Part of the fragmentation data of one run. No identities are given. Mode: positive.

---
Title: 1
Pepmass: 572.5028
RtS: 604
mz: [81.036, 93.039, 107.054, 119.056, 121.071, 125.067, 132.057, 133.070, 135.051, 145.076, 148.094, 149.103, 150.110, 159.092, 173.111, 189.140, 229.179, 257.207, 274.239, 280.249, 286.222, 304.225, 313.163, 313.204, 314.204, 315.180, 315.215, 317.162, 319.185, 333.197, 511.411, 513.407, 554.483, 569.448, 570.450, 570.504]
ab: [145, 219, 241, 262, 188, 206, 139, 180, 167, 338, 145, 302, 152, 218, 188, 150, 179, 295, 412, 302, 511, 139, 188, 783, 210, 408, 326, 285, 145, 169, 165, 150, 139, 999, 793, 687]

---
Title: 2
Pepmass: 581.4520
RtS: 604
mz: [93.037, 107.054, 109.070, 119.055, 121.070, 133.076, 143.060, 147.089, 159.093, 160.102, 161.074, 161.107, 173.109, 181.061, 222.135, 225.144, 231.157, 249.140, 260.221, 269.209, 282.267, 286.239, 323.149, 323.185, 324.193, 325.202, 326.205, 327.218, 328.245, 329.209, 578.424, 578.587, 579.297, 579.376, 579.435, 581.452]
ab: [40, 28, 38, 30, 40, 33, 36, 50, 40, 26, 30, 29, 29, 27, 24, 25, 24, 25, 33, 46, 68, 52, 90, 70, 44, 999, 262, 246, 39, 23, 47, 32, 34, 46, 310, 912]

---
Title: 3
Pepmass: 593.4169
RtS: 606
mz: [337.167, 338.170, 339.177, 593.417]
ab: [999, 228, 37, 139]

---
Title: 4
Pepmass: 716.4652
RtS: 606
mz: [81.036, 108.018, 109.071, 123.091, 135.090, 147.093, 149.107, 184.053, 257.211, 325.264, 326.271, 352.310, 353.313, 369.346, 370.344, 398.300, 416.313, 417.311, 424.231, 457.282, 458.237, 460.218, 461.222, 462.215, 463.217, 486.383, 497.284, 547.442, 548.447, 579.426, 653.509, 659.466, 680.486, 713.523, 714.484, 716.466]
ab: [9, 17, 9, 10, 7, 12, 8, 40, 7, 7, 7, 42, 17, 14, 9, 7, 30, 15, 7, 9, 9, 178, 58, 58, 18, 7, 16, 8, 7, 7, 8, 10, 9, 31, 53, 999]

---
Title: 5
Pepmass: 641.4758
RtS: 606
mz: [135.090, 221.094, 262.236, 264.255, 280.248, 323.189, 325.204, 341.234, 357.230, 358.235, 381.191, 382.202, 383.206, 385.227, 386.229, 387.241, 403.239, 404.239, 421.289, 500.478, 501.482, 502.495, 518.489, 519.492, 520.504, 521.510, 559.419, 579.440, 580.439, 581.456, 582.457, 583.466, 638.464, 638.535, 639.463, 641.475]
ab: [17, 20, 47, 77, 48, 26, 22, 155, 274, 69, 22, 21, 33, 486, 129, 63, 57, 17, 22, 102, 35, 114, 78, 27, 113, 20, 21, 27, 21, 48, 23, 34, 34, 97, 115, 999]

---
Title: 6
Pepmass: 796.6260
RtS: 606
mz: [86.064, 184.051, 185.053, 414.292, 474.314, 478.294, 538.317, 559.412, 670.543, 672.555, 730.563, 731.564, 734.540, 735.540, 793.564, 794.564, 796.622]
ab: [21, 999, 74, 42, 34, 21, 24, 20, 43, 21, 109, 66, 32, 33, 27, 463, 85]

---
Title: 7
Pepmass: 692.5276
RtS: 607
mz: [95.054, 128.110, 135.090, 139.044, 147.092, 149.107, 176.083, 177.143, 197.057, 212.061, 230.076, 277.204, 291.176, 293.122, 294.119, 367.176, 374.293, 375.297, 376.313, 406.208, 407.212, 422.252, 438.239, 438.296, 439.247, 439.297, 440.299, 559.414, 627.450, 628.529, 629.530, 630.543, 689.435, 689.498, 690.504, 692.528]
ab: [12, 12, 15, 12, 13, 17, 19, 15, 16, 14, 17, 17, 14, 124, 25, 12, 158, 23, 15, 22, 14, 13, 20, 300, 17, 100, 26, 31, 14, 220, 125, 30, 17, 79, 46, 999]

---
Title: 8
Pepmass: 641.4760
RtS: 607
mz: [221.096, 243.153, 262.237, 264.252, 280.248, 323.190, 325.201, 341.234, 342.237, 357.192, 357.231, 358.234, 367.214, 383.211, 383.252, 385.227, 386.230, 387.237, 387.279, 403.239, 404.239, 421.285, 500.479, 502.493, 518.490, 520.506, 559.410, 581.451, 582.467, 583.450, 638.443, 638.536, 639.408, 639.468, 639.544, 641.475]
ab: [21, 16, 26, 58, 34, 16, 26, 99, 22, 26, 349, 99, 16, 34, 18, 556, 157, 43, 28, 41, 19, 39, 59, 77, 47, 50, 30, 58, 29, 20, 20, 72, 18, 76, 37, 999]

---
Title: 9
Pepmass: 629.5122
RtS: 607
mz: [84.995, 193.060, 307.188, 311.215, 317.201, 323.188, 327.216, 343.218, 345.229, 346.226, 357.205, 370.196, 371.212, 372.219, 373.225, 375.220, 375.290, 559.411, 560.413, 611.499, 626.451, 626.534, 627.458, 627.532, 629.512]
ab: [7, 5, 6, 6, 6, 9, 13, 6, 43, 11, 9, 10, 14, 11, 17, 5, 5, 44, 15, 8, 6, 40, 41, 22, 999]

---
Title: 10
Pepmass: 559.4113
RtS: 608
mz: [95.054, 105.039, 107.055, 109.071, 119.057, 121.074, 131.058, 133.074, 135.088, 145.075, 147.091, 157.077, 159.093, 161.074, 161.109, 165.068, 169.076, 171.093, 173.108, 197.112, 199.128, 231.121, 275.183, 301.166, 301.201, 302.204, 302.271, 303.179, 303.215, 305.238, 307.189, 308.194, 538.517, 556.436, 557.452, 559.412]
ab: [53, 51, 51, 26, 57, 33, 46, 45, 32, 76, 68, 56, 75, 22, 27, 63, 30, 50, 42, 32, 31, 23, 45, 47, 85, 27, 42, 25, 26, 33, 116, 32, 32, 52, 308, 999]

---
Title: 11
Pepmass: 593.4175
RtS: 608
mz: [83.015, 97.069, 107.053, 109.071, 119.055, 121.071, 131.057, 135.088, 137.070, 145.074, 147.092, 175.124, 179.083, 189.144, 203.160, 207.081, 235.114, 237.097, 244.198, 260.230, 263.149, 275.220, 327.327, 337.166, 338.169, 338.254, 338.295, 339.183, 339.216, 341.197, 355.207, 535.413, 590.438, 590.484, 591.421, 593.417]
ab: [44, 51, 82, 61, 71, 56, 47, 45, 51, 62, 66, 45, 58, 50, 62, 53, 47, 49, 44, 42, 70, 43, 46, 999, 116, 54, 66, 329, 121, 158, 46, 114, 134, 133, 234, 417]

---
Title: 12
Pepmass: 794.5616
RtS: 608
mz: [86.062, 104.077, 184.052, 414.292, 474.315, 478.290, 538.311, 559.409, 670.537, 672.560, 673.555, 688.551, 730.563, 731.565, 732.573, 734.539, 735.542, 791.570, 792.594, 792.650, 794.561]
ab: [25, 24, 999, 69, 28, 48, 24, 27, 62, 25, 20, 25, 171, 105, 22, 74, 55, 25, 41, 55, 733]

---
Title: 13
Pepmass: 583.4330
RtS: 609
mz: [81.037, 107.053, 109.070, 121.073, 123.052, 123.089, 133.073, 135.089, 147.093, 159.092, 161.109, 171.092, 189.105, 193.104, 237.091, 282.266, 307.189, 323.189, 325.202, 326.207, 327.180, 327.217, 328.216, 329.203, 329.232, 331.182, 331.211, 331.250, 347.244, 353.203, 525.428, 580.443, 580.644, 581.450, 581.641, 583.432]
ab: [6, 7, 7, 13, 6, 6, 12, 8, 9, 7, 6, 6, 7, 7, 11, 6, 9, 9, 124, 28, 19, 44, 11, 9, 15, 7, 7, 8, 6, 8, 6, 55, 15, 230, 10, 999]

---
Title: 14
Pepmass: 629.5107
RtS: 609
mz: [84.993, 95.053, 121.036, 131.061, 177.140, 209.173, 223.046, 311.205, 323.186, 324.186, 327.215, 343.213, 345.231, 347.222, 356.165, 357.203, 369.194, 370.200, 370.269, 371.205, 372.218, 373.227, 375.215, 375.253, 375.288, 376.228, 377.253, 559.409, 569.455, 571.429, 572.435, 613.474, 626.455, 626.534, 627.463, 629.510]
ab: [33, 23, 132, 21, 41, 31, 25, 24, 104, 32, 84, 33, 70, 23, 25, 54, 178, 160, 30, 87, 56, 86, 34, 25, 48, 21, 24, 34, 24, 54, 23, 22, 77, 324, 358, 999]

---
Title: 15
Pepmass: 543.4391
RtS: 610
mz: [93.036, 105.037, 107.055, 109.070, 123.086, 133.074, 135.089, 149.072, 149.107, 157.078, 159.091, 165.068, 166.068, 171.094, 173.075, 173.110, 177.066, 189.073, 191.086, 202.079, 203.086, 203.123, 205.102, 206.106, 211.130, 218.111, 231.120, 235.114, 259.155, 269.173, 269.214, 285.170, 285.207, 287.189, 541.418, 543.438]
ab: [94, 65, 96, 58, 82, 65, 227, 214, 83, 66, 102, 999, 116, 67, 68, 83, 161, 82, 142, 62, 269, 65, 275, 99, 85, 63, 329, 74, 134, 66, 63, 92, 66, 273, 588, 261]

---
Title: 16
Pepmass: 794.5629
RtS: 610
mz: [184.051, 185.055, 383.356, 478.294, 671.545, 730.557, 731.567, 734.553, 791.577, 792.600, 794.563]
ab: [999, 45, 26, 20, 20, 70, 41, 20, 28, 379, 260]

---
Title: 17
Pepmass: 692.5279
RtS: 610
mz: [152.042, 177.141, 277.200, 278.199, 293.118, 374.294, 375.299, 376.306, 377.314, 423.267, 438.295, 439.298, 440.294, 441.291, 471.411, 557.490, 612.534, 628.528, 629.532, 630.536, 631.548, 677.495, 689.523, 690.512, 692.528]
ab: [14, 13, 12, 8, 13, 143, 35, 19, 7, 7, 312, 86, 23, 6, 8, 7, 13, 269, 135, 36, 8, 10, 31, 17, 999]

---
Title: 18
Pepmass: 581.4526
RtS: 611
mz: [119.056, 133.073, 147.093, 187.128, 307.193, 323.188, 325.202, 326.206, 327.215, 328.220, 578.430, 579.435, 581.451]
ab: [34, 21, 30, 20, 54, 42, 999, 234, 189, 24, 31, 248, 856]

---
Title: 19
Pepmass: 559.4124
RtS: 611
mz: [95.016, 95.055, 97.032, 105.038, 119.055, 123.089, 133.073, 137.071, 137.105, 145.075, 147.092, 159.092, 171.093, 173.108, 175.091, 175.127, 187.127, 197.112, 245.210, 264.253, 269.206, 282.268, 285.213, 300.193, 301.166, 301.200, 302.273, 303.178, 304.184, 305.235, 307.190, 308.192, 538.513, 556.437, 557.453, 559.413]
ab: [130, 27, 32, 55, 33, 28, 42, 29, 34, 66, 59, 28, 31, 37, 37, 34, 42, 38, 29, 27, 28, 58, 33, 35, 28, 235, 68, 130, 46, 46, 107, 64, 49, 72, 999, 578]

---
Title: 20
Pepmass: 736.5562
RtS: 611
mz: [109.070, 149.108, 161.111, 163.127, 182.036, 184.050, 203.162, 215.162, 355.179, 356.178, 356.283, 361.264, 369.345, 376.296, 383.360, 384.368, 416.307, 420.286, 469.307, 470.313, 480.312, 481.307, 612.535, 613.541, 614.556, 672.558, 673.559, 674.555, 676.535, 677.537, 679.465, 733.514, 733.548, 733.613, 734.568, 736.555]
ab: [29, 33, 36, 25, 59, 27, 24, 29, 49, 30, 78, 97, 44, 29, 38, 43, 82, 58, 72, 41, 83, 34, 77, 47, 26, 251, 136, 36, 61, 30, 30, 48, 62, 57, 43, 999]

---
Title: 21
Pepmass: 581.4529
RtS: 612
mz: [93.037, 107.056, 121.073, 133.074, 135.089, 147.089, 159.093, 175.126, 307.191, 323.187, 325.202, 326.205, 327.217, 328.220, 578.425, 578.477, 579.438, 581.453]
ab: [25, 27, 23, 25, 21, 21, 24, 29, 70, 62, 999, 218, 104, 21, 26, 24, 187, 977]

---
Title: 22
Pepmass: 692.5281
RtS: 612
mz: [111.084, 121.074, 135.091, 147.057, 147.091, 161.096, 177.138, 189.142, 277.203, 295.141, 341.203, 374.295, 375.298, 376.308, 392.306, 400.283, 424.281, 435.301, 437.286, 438.296, 439.300, 440.300, 557.489, 558.488, 559.488, 612.532, 628.528, 629.531, 630.537, 631.545, 675.508, 677.509, 689.534, 690.535, 690.616, 692.528]
ab: [11, 9, 12, 13, 11, 9, 14, 11, 22, 10, 11, 142, 62, 21, 9, 10, 9, 10, 10, 401, 94, 34, 16, 95, 33, 16, 324, 131, 35, 23, 12, 10, 283, 138, 10, 999]

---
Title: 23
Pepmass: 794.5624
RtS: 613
mz: [128.116, 184.051, 185.055, 383.355, 414.292, 474.318, 478.294, 538.317, 558.479, 670.549, 671.540, 672.553, 688.550, 730.563, 731.569, 732.571, 734.540, 735.530, 791.536, 791.585, 792.598, 794.562]
ab: [23, 999, 39, 42, 31, 33, 39, 38, 69, 53, 23, 26, 22, 200, 123, 33, 52, 26, 21, 21, 340, 713]

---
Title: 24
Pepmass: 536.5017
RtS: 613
mz: [94.033, 250.237, 256.248, 262.237, 263.241, 280.249, 281.252, 518.490]
ab: [25, 77, 29, 999, 218, 175, 41, 29]

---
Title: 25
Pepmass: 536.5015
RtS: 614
mz: [94.032, 250.237, 256.247, 262.237, 263.241, 280.249, 281.253, 518.489]
ab: [29, 75, 40, 999, 223, 191, 37, 27]

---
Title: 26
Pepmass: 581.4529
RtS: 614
mz: [95.016, 95.053, 105.038, 107.055, 109.035, 121.073, 123.088, 145.078, 147.089, 149.107, 159.092, 163.087, 164.090, 175.126, 262.238, 280.251, 282.266, 307.189, 323.186, 325.202, 326.205, 327.220, 563.441, 578.427, 579.347, 579.439, 581.452]
ab: [54, 11, 11, 12, 12, 14, 13, 21, 10, 17, 11, 34, 12, 22, 45, 10, 11, 14, 44, 459, 135, 62, 12, 13, 15, 97, 999]

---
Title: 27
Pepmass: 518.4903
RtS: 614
mz: [94.034, 133.074, 245.208, 250.237, 251.244, 256.247, 262.238, 263.241, 280.249, 281.254]
ab: [39, 23, 23, 77, 20, 41, 999, 251, 187, 32]

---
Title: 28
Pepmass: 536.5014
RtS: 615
mz: [94.032, 121.073, 250.236, 256.249, 262.237, 263.241, 264.248, 280.250, 281.252, 282.265]
ab: [28, 23, 72, 32, 999, 209, 21, 183, 35, 26]

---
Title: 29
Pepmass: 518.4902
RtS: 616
mz: [81.036, 91.021, 94.034, 95.051, 110.075, 116.039, 133.072, 137.069, 175.126, 197.061, 219.192, 249.131, 250.237, 251.242, 256.246, 261.168, 262.237, 263.241, 264.242, 265.252, 280.248, 281.252, 282.265, 515.360, 516.348, 516.420]
ab: [30, 52, 21, 23, 21, 29, 25, 24, 39, 26, 23, 22, 152, 36, 77, 82, 999, 208, 28, 22, 195, 50, 30, 92, 62, 32]

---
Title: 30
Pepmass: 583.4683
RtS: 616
mz: [95.052, 107.054, 121.072, 161.072, 163.085, 175.125, 193.063, 197.110, 225.142, 262.238, 282.265, 301.197, 324.192, 325.203, 326.204, 327.218, 328.223, 329.194, 329.230, 331.174, 525.424, 527.400, 563.443, 565.415, 580.443, 580.642, 581.272, 581.452, 581.632, 583.468]
ab: [15, 13, 13, 15, 19, 13, 14, 13, 14, 23, 19, 17, 23, 222, 29, 137, 33, 26, 22, 25, 15, 16, 19, 14, 78, 28, 27, 634, 21, 999]

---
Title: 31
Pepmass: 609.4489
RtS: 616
mz: [93.038, 111.050, 119.058, 121.072, 122.070, 123.015, 133.074, 135.052, 135.090, 145.077, 159.093, 163.123, 169.078, 173.110, 183.095, 185.114, 197.114, 201.145, 211.128, 213.144, 225.145, 253.181, 277.166, 296.315, 323.191, 352.387, 353.198, 354.204, 355.214, 356.216, 357.228, 606.468, 606.523, 607.370, 607.435, 609.449]
ab: [27, 18, 17, 18, 18, 18, 29, 19, 22, 20, 17, 18, 19, 15, 19, 17, 17, 19, 17, 20, 36, 29, 18, 15, 22, 16, 535, 122, 155, 27, 54, 26, 20, 19, 154, 999]

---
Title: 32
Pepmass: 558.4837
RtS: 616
mz: [121.072, 123.014, 123.089, 133.072, 135.089, 145.079, 149.022, 157.074, 171.096, 175.125, 177.104, 183.093, 185.106, 193.065, 199.125, 209.105, 225.144, 247.222, 262.239, 277.166, 285.209, 301.163, 301.199, 302.236, 302.272, 303.180, 303.220, 303.271, 304.219, 305.234, 320.242, 555.437, 555.902, 556.433, 556.531, 558.486]
ab: [118, 75, 78, 84, 90, 65, 68, 88, 94, 117, 73, 65, 75, 81, 87, 104, 72, 66, 65, 115, 97, 66, 325, 160, 307, 87, 464, 66, 105, 436, 226, 322, 75, 215, 118, 999]

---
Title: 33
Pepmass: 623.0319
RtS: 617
mz: [125.965, 177.106, 277.165, 289.930, 290.912, 291.927, 329.949, 331.943, 339.181, 341.195, 351.950, 369.197, 393.964, 395.956, 413.969, 415.965, 455.983, 457.978, 475.989, 477.984, 540.005, 541.008, 558.016, 558.483, 620.472, 621.452, 621.510, 623.031]
ab: [36, 38, 98, 50, 39, 44, 36, 93, 84, 37, 95, 42, 189, 40, 137, 99, 163, 55, 212, 319, 976, 90, 263, 38, 48, 65, 71, 999]

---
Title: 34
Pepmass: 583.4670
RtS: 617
mz: [93.039, 95.054, 133.077, 145.078, 151.087, 173.109, 282.267, 325.201, 326.203, 327.219, 328.220, 329.195, 329.233, 525.416, 563.441, 580.442, 580.638, 581.274, 581.452, 581.637, 583.467]
ab: [18, 21, 20, 21, 60, 21, 26, 285, 52, 167, 35, 38, 101, 23, 47, 129, 30, 29, 879, 20, 999]

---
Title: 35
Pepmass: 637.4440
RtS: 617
mz: [321.170, 379.274, 380.213, 381.194, 382.199, 383.203, 577.413, 581.454, 634.509, 635.456, 635.521, 637.449]
ab: [70, 31, 25, 999, 248, 39, 24, 66, 36, 40, 147, 181]

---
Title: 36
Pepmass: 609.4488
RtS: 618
mz: [81.036, 105.039, 109.069, 137.069, 147.093, 159.091, 161.106, 163.122, 177.143, 189.140, 221.094, 251.111, 296.314, 310.294, 325.199, 326.208, 327.216, 337.165, 351.186, 352.384, 353.200, 354.201, 355.214, 355.260, 356.222, 357.229, 549.427, 564.556, 592.606, 606.448, 606.497, 607.268, 607.332, 607.431, 607.531, 609.449]
ab: [81, 67, 85, 65, 83, 75, 93, 85, 108, 74, 65, 63, 100, 76, 60, 66, 75, 100, 116, 157, 426, 65, 999, 71, 126, 157, 67, 62, 107, 77, 136, 93, 112, 662, 89, 947]

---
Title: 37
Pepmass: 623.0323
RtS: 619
mz: [267.928, 269.921, 287.932, 289.931, 291.927, 331.942, 351.949, 353.944, 365.197, 369.196, 371.209, 373.954, 393.966, 395.958, 413.968, 415.970, 455.980, 457.976, 475.987, 477.984, 478.978, 540.003, 541.009, 558.016, 565.460, 621.447, 621.508, 623.032]
ab: [39, 46, 45, 52, 55, 88, 66, 58, 38, 57, 40, 40, 201, 49, 124, 97, 191, 63, 187, 373, 48, 898, 72, 352, 42, 97, 77, 999]

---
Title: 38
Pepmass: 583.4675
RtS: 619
mz: [121.073, 324.187, 325.201, 326.205, 327.216, 328.220, 329.203, 329.234, 331.182, 580.445, 580.643, 581.286, 581.452, 583.467]
ab: [22, 23, 204, 48, 112, 52, 42, 46, 28, 99, 21, 46, 999, 862]

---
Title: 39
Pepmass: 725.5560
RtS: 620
mz: [97.069, 104.076, 107.057, 147.090, 337.264, 361.255, 469.310, 470.313, 471.314, 529.387, 581.462, 593.513, 594.516, 656.495, 657.501, 685.442, 686.438, 722.500, 722.560, 723.305, 723.482, 723.568, 725.556]
ab: [9, 10, 10, 11, 10, 11, 365, 63, 32, 18, 8, 43, 15, 7, 8, 26, 11, 8, 26, 7, 12, 24, 999]

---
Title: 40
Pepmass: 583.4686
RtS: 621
mz: [107.055, 109.072, 121.073, 123.015, 161.111, 173.112, 189.143, 209.060, 212.124, 217.103, 279.214, 282.270, 323.183, 324.189, 325.203, 326.210, 327.178, 327.217, 328.220, 329.191, 329.233, 331.207, 337.154, 351.169, 527.401, 580.441, 580.638, 581.286, 581.346, 581.453, 581.642, 583.467]
ab: [29, 23, 29, 13, 19, 28, 13, 18, 13, 15, 16, 16, 33, 29, 240, 43, 17, 177, 31, 19, 62, 14, 16, 17, 24, 144, 26, 18, 32, 649, 42, 999]

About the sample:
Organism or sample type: Sarcophyton glaucum
Acquired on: maXis
Study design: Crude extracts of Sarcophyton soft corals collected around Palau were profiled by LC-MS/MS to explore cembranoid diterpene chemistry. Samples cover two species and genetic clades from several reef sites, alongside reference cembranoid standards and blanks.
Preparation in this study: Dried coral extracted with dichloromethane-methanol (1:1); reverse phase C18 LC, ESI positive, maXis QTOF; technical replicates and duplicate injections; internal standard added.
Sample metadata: setting: Short Drop-Off; material: soft coral crude extract; method: C18 reverse phase, ESI positive, maXis; strain: S. glaucum clade F; extract: dichloromethane-methanol (1:1); latitude and longitude as deposited: 7.27 N, 134.53 E
Title: Sarcophyton coral samples from Palau
